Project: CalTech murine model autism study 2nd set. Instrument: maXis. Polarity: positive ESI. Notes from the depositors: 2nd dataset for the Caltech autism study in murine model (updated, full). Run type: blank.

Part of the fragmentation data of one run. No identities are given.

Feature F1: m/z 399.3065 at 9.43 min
1) 399.3101; 1.000
2) 380.9178; 0.080
3) 360.2195; 0.047
4) 355.2137; 0.126
5) 338.2114; 0.080
6) 337.2053; 0.312
7) 331.2090; 0.121
8) 324.9427; 0.054
9) 316.9980; 0.054
10) 292.8442; 0.045
11) 276.9063; 0.047
12) 161.0073; 0.045
13) 153.0281; 0.050
14) 143.0095; 0.055

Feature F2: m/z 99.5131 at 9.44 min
1) 98.0070; 0.531
2) 97.0310; 1.000
3) 96.9670; 0.297
4) 96.0106; 0.672
5) 88.0250; 0.531
6) 88.0042; 0.500
7) 87.0050; 0.344

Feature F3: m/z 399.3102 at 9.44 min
1) 399.3070; 1.000
2) 397.1838; 0.085
3) 370.3726; 0.091
4) 360.2418; 0.077
5) 355.2141; 0.096
6) 338.2093; 0.146
7) 337.2043; 0.275
8) 331.2094; 0.143
9) 319.1924; 0.132
10) 318.9499; 0.077
11) 242.0401; 0.071
12) 193.0349; 0.069
13) 190.9398; 0.080
14) 171.0376; 0.082

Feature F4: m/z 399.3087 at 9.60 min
1) 399.3063; 1.000
2) 355.2279; 0.051
3) 338.2098; 0.114
4) 337.2059; 0.206
5) 217.0572; 0.062
6) 198.9765; 0.043
7) 184.0742; 0.066
8) 181.0090; 0.049
9) 167.0548; 0.055
10) 163.0154; 0.043
11) 151.0134; 0.043
12) 148.0881; 0.046
13) 143.0067; 0.045
14) 78.9874; 0.069

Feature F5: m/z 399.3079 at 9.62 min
1) 399.3088; 1.000
2) 390.8329; 0.034
3) 378.7715; 0.032
4) 371.3936; 0.047
5) 357.2222; 0.039
6) 357.1434; 0.036
7) 355.2141; 0.033
8) 341.1974; 0.033
9) 338.2076; 0.041
10) 337.2031; 0.183
11) 331.2190; 0.075
12) 278.9764; 0.036
13) 257.0902; 0.034
14) 237.0336; 0.035

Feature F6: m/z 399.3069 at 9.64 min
1) 399.3102; 1.000
2) 369.1867; 0.083
3) 366.3839; 0.075
4) 355.2140; 0.145
5) 337.2087; 0.605
6) 331.2133; 0.278
7) 321.2020; 0.095
8) 313.1839; 0.073
9) 190.9653; 0.068
10) 184.9914; 0.065
11) 184.0720; 0.078
12) 163.0173; 0.127
13) 162.9475; 0.105
14) 86.0993; 0.075

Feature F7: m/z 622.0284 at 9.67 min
1) 622.0255; 1.000
2) 620.4377; 0.099
3) 619.4218; 0.101
4) 619.3671; 0.061
5) 590.4927; 0.050
6) 540.0105; 0.096
7) 489.2614; 0.053
8) 455.9951; 0.050
9) 422.0052; 0.065
10) 287.9536; 0.049
11) 258.9583; 0.047
12) 246.9213; 0.067
13) 225.9356; 0.071
14) 212.9152; 0.081

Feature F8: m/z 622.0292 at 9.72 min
1) 622.0297; 1.000
2) 619.4481; 0.071
3) 619.3850; 0.073
4) 588.8427; 0.081
5) 541.0362; 0.090
6) 540.0060; 0.105
7) 477.9924; 0.139
8) 467.3919; 0.076
9) 394.8562; 0.081
10) 393.9672; 0.081
11) 337.1107; 0.071
12) 331.9486; 0.078
13) 293.1074; 0.073
14) 142.9888; 0.081

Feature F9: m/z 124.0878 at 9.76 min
1) 124.0854; 1.000
2) 100.0326; 0.485

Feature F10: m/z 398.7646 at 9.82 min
1) 398.7633; 0.594
2) 376.0092; 0.102
3) 351.7151; 0.113
4) 338.2028; 0.195
5) 337.2053; 1.000
6) 331.2195; 0.256
7) 319.1895; 0.150
8) 314.8575; 0.098
9) 283.2719; 0.135
10) 223.0904; 0.102
11) 157.0203; 0.124
12) 115.9627; 0.098
13) 86.0826; 0.143
14) 84.9627; 0.094

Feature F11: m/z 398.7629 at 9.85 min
1) 398.7586; 0.230
2) 389.2884; 0.107
3) 372.9941; 0.095
4) 355.2165; 0.177
5) 338.2138; 0.104
6) 337.2059; 1.000
7) 331.2149; 0.205
8) 320.1839; 0.095
9) 314.2004; 0.104
10) 287.0836; 0.126
11) 264.2687; 0.098
12) 184.0702; 0.145
13) 163.2010; 0.120
14) 163.0207; 0.142

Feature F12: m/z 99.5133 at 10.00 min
1) 97.9585; 0.303
2) 97.0078; 1.000
3) 96.0142; 0.257
4) 92.9447; 0.229
